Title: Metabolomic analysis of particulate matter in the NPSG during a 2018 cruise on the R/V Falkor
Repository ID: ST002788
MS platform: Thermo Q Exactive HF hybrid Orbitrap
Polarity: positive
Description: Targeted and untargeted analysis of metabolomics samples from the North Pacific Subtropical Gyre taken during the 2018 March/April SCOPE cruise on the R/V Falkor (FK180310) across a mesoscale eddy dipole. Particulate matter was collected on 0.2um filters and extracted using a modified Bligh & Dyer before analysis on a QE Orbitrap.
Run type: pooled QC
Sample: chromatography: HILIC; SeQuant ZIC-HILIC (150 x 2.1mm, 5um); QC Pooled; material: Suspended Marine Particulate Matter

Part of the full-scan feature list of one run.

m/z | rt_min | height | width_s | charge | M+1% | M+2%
114.559 | 9.05 | 2.8e5 | 345 | - | - | -
116.119 | 9.05 | 2.8e5 | 10 | - | - | -
713.067 | 9.06 | 9.0e6 | 39 | 1 | 12 | 78
711.070 | 9.06 | 7.5e6 | 41 | 1 | 13 | -
709.073 | 9.06 | 3.7e6 | 41 | 1 | 12 | -
338.050 | 9.06 | 2.6e6 | 43 | - | - | -
340.047 | 9.06 | 2.1e6 | 42 | - | - | -
336.053 | 9.06 | 1.3e6 | 42 | - | - | -
444.057 | 9.06 | 1.3e6 | 35 | - | - | -
179.041 | 9.06 | 1.0e6 | 42 | - | - | -
448.051 | 9.06 | 9.2e5 | 37 | - | - | -
707.076 | 9.06 | 8.9e5 | 41 | 1 | 9 | -
342.044 | 9.06 | 8.9e5 | 42 | - | - | -
553.059 | 9.06 | 8.2e5 | 28 | - | - | -
501.054 | 9.06 | 7.1e5 | 28 | - | - | -
170.994 | 9.06 | 6.9e5 | 60 | - | - | -
393.050 | 9.06 | 6.5e5 | 41 | - | - | -
391.053 | 9.06 | 6.3e5 | 41 | - | - | -
172.991 | 9.06 | 5.6e5 | 60 | - | - | -
721.055 | 9.06 | 5.6e5 | 39 | - | - | -
283.050 | 9.06 | 3.9e5 | 41 | - | - | -
395.048 | 9.06 | 3.6e5 | 37 | - | - | -
450.048 | 9.06 | 3.5e5 | 36 | - | - | -
195.010 | 9.06 | 3.4e5 | 59 | - | - | -
389.056 | 9.06 | 2.9e5 | 39 | - | - | -
605.063 | 9.06 | 2.9e5 | 28 | 1 | 62 | 103
658.067 | 9.06 | 2.8e5 | 27 | - | - | -
660.064 | 9.06 | 2.7e5 | 36 | - | - | -
717.061 | 9.08 | 3.9e6 | 41 | 1 | 8 | 42
446.054 | 9.08 | 1.5e6 | 35 | - | - | -
499.057 | 9.08 | 9.0e5 | 28 | - | - | -
552.060 | 9.08 | 8.4e5 | 28 | - | - | -
554.057 | 9.08 | 7.2e5 | 28 | 1 | 57 | 40
497.060 | 9.08 | 6.6e5 | 28 | - | - | -
551.062 | 9.08 | 6.1e5 | 26 | - | - | -
442.060 | 9.08 | 4.6e5 | 37 | - | - | -
287.044 | 9.08 | 4.1e5 | 44 | - | - | -
550.063 | 9.08 | 3.7e5 | 27 | - | - | -
166.957 | 9.08 | 3.2e5 | 57 | - | - | -
503.051 | 9.08 | 3.2e5 | 28 | - | - | -
339.048 | 9.08 | 2.8e5 | 28 | - | - | -
198.004 | 9.09 | 5.9e5 | 60 | - | - | -
196.007 | 9.14 | 2.2e6 | 64 | - | - | -
207.984 | 9.15 | 2.6e5 | 52 | - | - | -
104.107 | 9.20 | 9.0e6 | 6 | 1 | 5 | -
252.144 | 9.20 | 3.3e6 | 12 | 1 | 10 | 2
194.010 | 9.21 | 2.7e6 | 64 | - | - | -
164.960 | 9.23 | 2.9e5 | 58 | - | - | -
152.983 | 9.28 | 1.6e6 | 65 | - | - | -
156.978 | 9.28 | 3.3e5 | 60 | - | - | -
154.980 | 9.29 | 1.2e6 | 64 | - | - | -
179.074 | 9.35 | 3.2e6 | 13 | 1 | 8 | 5
289.929 | 9.35 | 4.7e5 | 52 | 1 | 23 | 60
245.113 | 9.37 | 1.4e6 | 17 | - | - | -
117.055 | 9.37 | 2.9e5 | 14 | - | - | -
287.932 | 9.37 | 2.9e5 | 51 | 1 | 27 | -
94.546 | 9.38 | 3.8e5 | 45 | - | - | -
115.958 | 9.38 | 3.5e5 | 59 | - | - | -
156.984 | 9.40 | 9.8e5 | 63 | - | - | -
198.011 | 9.40 | 8.5e5 | 66 | 1 | 5 | 31
80.948 | 9.40 | 7.4e5 | 4 | - | - | -
158.981 | 9.40 | 3.6e5 | 52 | - | - | -
157.939 | 9.40 | 3.0e5 | 20 | - | - | -
82.945 | 9.40 | 2.7e5 | 4 | - | - | -
159.017 | 9.44 | 7.4e5 | 33 | - | - | -
161.014 | 9.44 | 3.4e5 | 29 | - | - | -
141.006 | 9.46 | 2.4e6 | 26 | 1 | 4 | 45
115.087 | 9.47 | 3.6e5 | 39 | - | - | -
182.033 | 9.49 | 4.2e6 | 28 | 1 | 9 | 47
132.077 | 9.49 | 1.9e6 | 16 | 1 | 4 | -
176.092 | 9.49 | 5.5e5 | 23 | 1 | 9 | -
198.997 | 9.49 | 4.7e5 | 7 | 1 | 19 | 61
90.056 | 9.49 | 3.1e5 | 16 | - | - | -
142.007 | 9.49 | 2.7e5 | 27 | - | - | -
193.053 | 9.50 | 2.0e6 | 15 | 1 | 7 | 4
269.105 | 9.50 | 3.4e5 | 11 | - | - | -
93.074 | 9.52 | 5.3e5 | 13 | - | - | -
225.021 | 9.57 | 5.8e5 | 216 | - | - | -
157.074 | 9.57 | 5.7e5 | 20 | 1 | 6 | -
269.011 | 9.57 | 3.0e5 | 215 | - | - | -
123.041 | 9.58 | 3.1e7 | 218 | 1 | 4 | 15
181.031 | 9.58 | 2.8e6 | 215 | - | - | -
258.110 | 9.58 | 1.0e6 | 11 | - | - | -
183.029 | 9.58 | 7.9e5 | 215 | - | - | -
126.022 | 9.58 | 3.3e5 | 19 | - | - | -
124.041 | 9.72 | 4.0e6 | 219 | - | - | -
140.004 | 9.72 | 4.2e5 | 215 | - | - | -
109.102 | 9.72 | 3.2e5 | 582 | - | - | -
164.067 | 9.76 | 1.5e7 | 217 | 1 | 3 | 14
165.067 | 9.76 | 1.6e6 | 217 | - | - | -
122.007 | 9.78 | 1.4e6 | 214 | 1 | 14 | -
137.096 | 9.78 | 3.0e5 | 470 | - | - | -
209.048 | 9.82 | 9.8e5 | 15 | 1 | 8 | -
94.546 | 9.82 | 4.0e5 | 31 | - | - | -
125.045 | 9.82 | 2.5e5 | 218 | - | - | -
353.936 | 9.88 | 7.4e5 | 105 | - | - | -
113.108 | 9.88 | 4.8e5 | 706 | - | - | -
147.076 | 9.90 | 2.6e6 | 14 | 1 | 6 | -
130.050 | 9.90 | 1.7e6 | 14 | 1 | 6 | -
84.045 | 9.91 | 3.9e5 | 14 | - | - | -
